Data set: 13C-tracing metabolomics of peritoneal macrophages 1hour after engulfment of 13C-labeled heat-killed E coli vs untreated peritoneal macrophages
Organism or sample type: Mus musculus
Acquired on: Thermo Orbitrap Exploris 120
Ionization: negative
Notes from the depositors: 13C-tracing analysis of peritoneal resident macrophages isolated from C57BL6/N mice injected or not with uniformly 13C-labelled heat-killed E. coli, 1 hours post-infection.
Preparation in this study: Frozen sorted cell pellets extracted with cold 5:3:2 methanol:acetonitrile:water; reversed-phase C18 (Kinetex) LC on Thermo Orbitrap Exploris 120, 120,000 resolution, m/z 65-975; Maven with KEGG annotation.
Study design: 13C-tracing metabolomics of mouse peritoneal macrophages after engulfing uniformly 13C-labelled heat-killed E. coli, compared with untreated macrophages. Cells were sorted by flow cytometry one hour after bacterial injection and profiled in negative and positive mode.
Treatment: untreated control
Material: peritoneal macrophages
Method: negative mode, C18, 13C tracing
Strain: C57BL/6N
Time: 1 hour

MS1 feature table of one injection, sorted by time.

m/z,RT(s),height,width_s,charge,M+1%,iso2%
545.260,105,1.1e5,2,-,-,-
513.234,105,1.0e5,2,-,-,-
291.109,105,1.0e5,2,-,-,-
471.187,105,9.2e4,3,-,-,-
531.281,105,9.1e4,2,-,-,-
543.281,105,8.0e4,2,-,-,-
184.098,105,7.6e4,2,-,-,-
419.229,105,7.6e4,1,-,-,-
433.171,105,7.5e4,2,-,-,-
333.119,106,3.5e5,2,-,-,-
211.134,106,2.8e5,2,-,-,-
203.129,106,2.6e5,4,-,-,-
277.129,106,2.4e5,4,-,-,-
263.114,106,2.3e5,3,-,-,-
364.125,106,1.7e5,4,-,-,-
469.208,106,1.3e5,3,-,-,-
529.266,106,1.0e5,2,-,-,-
557.261,106,8.5e4,2,-,-,-
395.148,106,7.9e4,2,-,-,-
527.250,106,7.6e4,3,-,-,-
234.064,106,7.6e5,1,-,-,-
408.151,106,4.4e5,2,-,-,-
239.129,106,4.4e5,2,-,-,-
350.109,106,4.0e5,2,-,-,-
189.113,106,3.8e5,2,-,-,-
323.090,106,3.3e5,2,-,-,-
381.132,106,2.7e5,2,-,-,-
210.041,106,2.6e5,1,-,-,-
101.061,106,2.2e5,12,-,-,-
463.091,106,1.6e5,2,-,-,-
195.139,106,1.3e5,1,-,-,-
316.185,106,1.3e5,3,-,-,-
337.106,106,1.3e5,4,-,-,-
383.208,106,1.1e5,5,-,-,-
469.244,106,9.3e4,2,-,-,-
237.077,106,9.1e4,2,-,-,-
352.125,106,8.2e4,2,-,-,-
559.276,106,7.9e4,1,-,-,-
333.192,106,4.2e5,5,1,22,-
231.087,106,3.2e5,6,-,-,-
242.070,106,3.0e5,1,-,-,-
168.067,106,1.9e5,1,-,-,-
339.181,106,1.3e5,4,-,-,-
325.087,106,1.1e5,1,-,-,-
410.167,106,8.3e4,2,-,-,-
247.072,107,4.7e5,2,-,-,-
483.152,107,4.2e5,1,1,25,-
253.047,107,2.8e5,1,-,-,-
396.151,107,1.9e5,2,-,-,-
321.192,107,1.4e5,1,-,-,-
422.167,107,1.4e5,5,-,-,-
369.132,107,1.3e5,2,-,-,-
531.245,107,1.3e5,5,-,-,-
237.113,107,9.8e4,4,-,-,-
189.077,107,7.9e5,1,-,-,-
261.134,107,7.3e5,3,-,-,-
547.113,107,2.4e5,1,-,-,-
261.171,107,1.8e5,4,-,-,-
457.244,107,1.3e5,2,-,-,-
217.072,107,1.2e5,7,-,-,-
302.169,107,1.2e5,3,-,-,-
427.234,107,1.1e5,3,-,-,-
436.146,107,8.2e4,1,-,-,-
161.914,107,7.9e4,4,-,-,-
519.149,107,6.8e5,1,-,-,-
391.197,107,4.6e5,6,-,-,-
181.087,107,3.6e5,4,-,-,-
145.051,107,3.6e5,16,-,-,-
247.119,107,2.7e5,6,-,-,-
391.234,107,2.2e5,3,-,-,-
510.183,107,1.9e5,1,-,-,-
247.082,107,1.9e5,3,-,-,-
163.076,107,1.8e5,5,-,-,-
466.193,107,1.5e5,2,-,-,-
263.186,107,1.4e5,1,-,-,-
157.069,107,1.3e5,4,-,-,-
276.117,107,1.2e5,3,-,-,-
209.118,107,8.4e4,3,-,-,-
359.135,107,5.8e5,4,1,22,-
243.087,107,3.7e5,8,-,-,-
175.080,107,2.7e5,4,-,-,-
321.111,107,2.3e5,2,-,-,-
511.184,107,2.1e5,1,-,-,-
268.983,107,1.6e5,1,-,-,-
256.086,107,1.4e5,1,-,-,-
300.048,107,1.3e5,4,-,-,-
439.174,107,1.2e5,2,-,-,-
97.029,107,1.1e5,6,-,-,-
641.091,107,8.1e4,6,-,-,-
175.061,107,8.0e4,5,-,-,-
392.156,108,5.1e5,2,-,-,-
271.155,108,4.6e5,14,1,25,-
307.096,108,3.0e5,3,-,-,-
379.153,108,2.9e5,2,-,-,-
245.176,108,1.8e5,3,-,-,-
348.130,108,1.8e5,3,-,-,-
420.151,108,1.7e5,7,-,-,-
141.092,108,1.6e5,5,-,-,-
353.032,108,1.5e5,4,-,-,-
294.065,108,1.4e5,1,-,-,-
286.138,108,1.3e5,7,-,-,-
343.176,108,8.2e5,3,1,17,-
115.076,108,7.2e5,2,-,-,-
227.093,108,7.0e5,5,-,-,-
305.124,108,6.7e5,3,-,-,-
365.137,108,5.8e5,2,-,-,-
303.109,108,5.1e5,5,-,-,-
406.172,108,3.5e5,2,-,-,-
300.044,108,3.2e5,4,-,-,-
301.041,108,2.2e5,5,-,-,-
367.134,108,2.1e5,1,-,-,-
380.051,108,1.8e5,3,-,-,-
127.076,108,1.2e5,6,-,-,-
355.029,108,1.1e5,2,-,-,-
225.150,108,9.1e4,3,-,-,-
498.290,108,3.0e5,1,-,-,-
262.096,108,3.0e5,2,-,-,-
311.113,108,2.5e5,6,-,-,-
169.051,108,2.2e5,4,-,-,-
321.081,108,2.1e5,5,-,-,-
334.115,108,1.8e5,3,-,-,-
199.061,108,1.7e5,2,-,-,-
464.214,108,1.7e5,3,-,-,-
242.074,108,1.2e5,5,-,-,-
499.255,108,9.9e4,4,-,-,-
155.071,108,8.1e5,10,-,-,-
300.098,108,7.4e5,6,-,-,-
319.176,108,6.8e5,3,-,-,-
339.003,108,6.5e5,5,-,-,-
197.082,108,4.5e5,5,-,-,-
447.224,108,3.4e5,12,-,-,-
505.138,108,2.5e5,2,-,-,-
177.092,108,2.0e5,4,-,-,-
193.087,108,1.6e5,9,-,-,-
433.172,108,1.4e5,4,-,-,-
330.128,108,1.1e5,4,-,-,-
393.132,108,1.1e5,4,-,-,-
195.103,109,7.7e5,3,1,14,-
450.198,109,6.3e5,2,1,24,-
423.179,109,4.1e5,2,1,34,-
406.136,109,3.0e5,3,-,-,-
353.137,109,2.8e5,2,-,-,-
380.156,109,2.5e5,2,-,-,-
291.145,109,2.4e5,8,-,-,-
377.022,109,2.4e5,4,-,-,-
307.140,109,1.9e5,2,-,-,-
320.099,109,1.4e5,2,-,-,-
378.141,109,1.3e5,8,-,-,-
165.092,109,1.1e5,3,-,-,-
125.061,109,1.0e5,3,-,-,-
89.024,109,5.3e5,9,-,-,-
249.153,109,4.9e5,2,-,-,-
318.980,109,3.8e5,1,-,-,-
273.171,109,3.2e5,2,-,-,-
362.970,109,2.9e5,1,-,-,-
258.143,109,2.2e5,2,-,-,-
375.130,109,2.2e5,3,-,-,-
293.080,109,2.1e5,3,-,-,-
137.061,109,1.9e5,7,-,-,-
93.001,109,1.3e5,5,-,-,-
155.108,109,1.1e5,1,-,-,-
423.143,109,9.4e4,4,-,-,-
228.161,109,5.5e5,2,-,-,-
389.145,109,5.0e5,4,-,-,-
403.161,109,4.2e5,6,-,-,-
146.966,109,3.7e5,7,-,-,-
315.109,109,3.2e5,8,-,-,-
167.071,109,2.9e5,9,-,-,-
201.150,109,2.8e5,2,-,-,-
332.180,109,2.5e5,6,-,-,-
379.117,109,2.4e5,3,-,-,-
464.177,109,2.2e5,5,-,-,-
325.148,109,2.0e5,2,-,-,-
71.014,109,1.9e5,12,-,-,-
481.221,109,1.8e5,2,-,-,-
327.109,109,1.6e5,7,-,-,-
135.044,109,1.4e5,3,-,-,-
307.065,109,1.3e5,4,-,-,-
461.076,109,1.3e5,2,-,-,-
362.154,109,1.1e5,3,-,-,-
445.244,110,7.6e5,2,1,25,-
286.083,110,5.3e5,6,1,22,-
433.208,110,4.4e5,11,1,27,-
508.240,110,3.0e5,2,-,-,-
111.045,110,2.5e5,11,-,-,-
297.098,110,2.1e5,7,-,-,-
438.198,110,2.0e5,4,-,-,-
267.073,110,1.6e5,6,-,-,-
113.024,110,1.5e5,6,-,-,-
508.204,110,1.4e5,4,-,-,-
437.158,110,1.4e5,5,-,-,-
351.122,110,1.2e5,7,-,-,-
376.125,110,1.2e5,3,-,-,-
293.124,110,1.2e5,2,-,-,-
478.193,110,1.2e5,6,-,-,-
267.087,110,1.1e5,2,-,-,-
302.073,110,5.6e5,6,-,-,-
329.124,110,5.4e5,8,-,-,-
447.134,110,4.3e5,1,-,-,-
389.218,110,4.1e5,9,1,26,-
